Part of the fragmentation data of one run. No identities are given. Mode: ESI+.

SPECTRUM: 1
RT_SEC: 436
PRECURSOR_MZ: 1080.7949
#mass | INTENSITY
59.076 | 5
1080.793 | 100

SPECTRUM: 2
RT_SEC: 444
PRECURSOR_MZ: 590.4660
#mass | INTENSITY
59.064 | 21
60.070 | 7
503.034 | 3
590.463 | 100
590.469 | 96

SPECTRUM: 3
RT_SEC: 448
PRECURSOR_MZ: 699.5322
#mass | INTENSITY
60.070 | 5
699.534 | 89
699.541 | 100

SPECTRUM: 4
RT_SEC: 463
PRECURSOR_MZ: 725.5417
#mass | INTENSITY
59.064 | 5
725.535 | 75
725.542 | 100
725.550 | 80

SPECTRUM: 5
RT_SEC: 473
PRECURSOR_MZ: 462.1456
#mass | INTENSITY
341.013 | 25
429.085 | 33
429.097 | 37
445.113 | 66
445.119 | 62
445.125 | 71
445.131 | 66
445.140 | 25
462.141 | 100
462.147 | 83

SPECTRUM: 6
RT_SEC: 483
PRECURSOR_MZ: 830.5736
#mass | INTENSITY
570.530 | 20
570.537 | 30
570.544 | 35
570.550 | 46
570.560 | 25
807.565 | 16
807.610 | 10
830.573 | 94
830.585 | 100

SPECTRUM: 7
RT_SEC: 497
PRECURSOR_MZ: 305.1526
#mass | INTENSITY
59.066 | 5
146.920 | 9
305.155 | 100

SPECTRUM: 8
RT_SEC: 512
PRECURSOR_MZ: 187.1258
#mass | INTENSITY
55.060 | 3
60.081 | 3
88.025 | 10
104.989 | 10
145.096 | 10
145.101 | 14
187.126 | 100
187.129 | 66

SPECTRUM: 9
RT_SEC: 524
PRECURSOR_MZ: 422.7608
#mass | INTENSITY
340.946 | 10
367.187 | 55
367.195 | 100
367.200 | 45
367.206 | 35
367.211 | 35
368.197 | 10
422.761 | 85

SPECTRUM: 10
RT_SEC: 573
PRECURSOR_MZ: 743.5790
#mass | INTENSITY
184.065 | 2
184.071 | 9
741.277 | 3
743.571 | 100

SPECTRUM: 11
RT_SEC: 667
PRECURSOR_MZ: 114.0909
#mass | INTENSITY
69.069 | 4
69.079 | 4
70.032 | 4
71.084 | 4
72.086 | 4
77.040 | 4
79.063 | 8
85.942 | 4
114.089 | 100
114.092 | 58

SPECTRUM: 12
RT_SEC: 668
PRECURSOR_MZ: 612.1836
#mass | INTENSITY
88.108 | 5
355.059 | 5
356.066 | 5
612.178 | 76
612.185 | 86
612.192 | 100

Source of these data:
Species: Homo sapiens
Study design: Plasma lipidomics of women with cervical intraepithelial neoplasia grades 1 and 2/3, cervical cancer, and healthy controls. The study asks how plasma lipids change along progression from normal to precancer to cancer.
Preparation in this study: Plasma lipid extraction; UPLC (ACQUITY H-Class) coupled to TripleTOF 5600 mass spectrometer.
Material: plasma
Study: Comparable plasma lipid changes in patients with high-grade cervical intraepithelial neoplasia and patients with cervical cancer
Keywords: Cervical cancer, Lipid metabolism
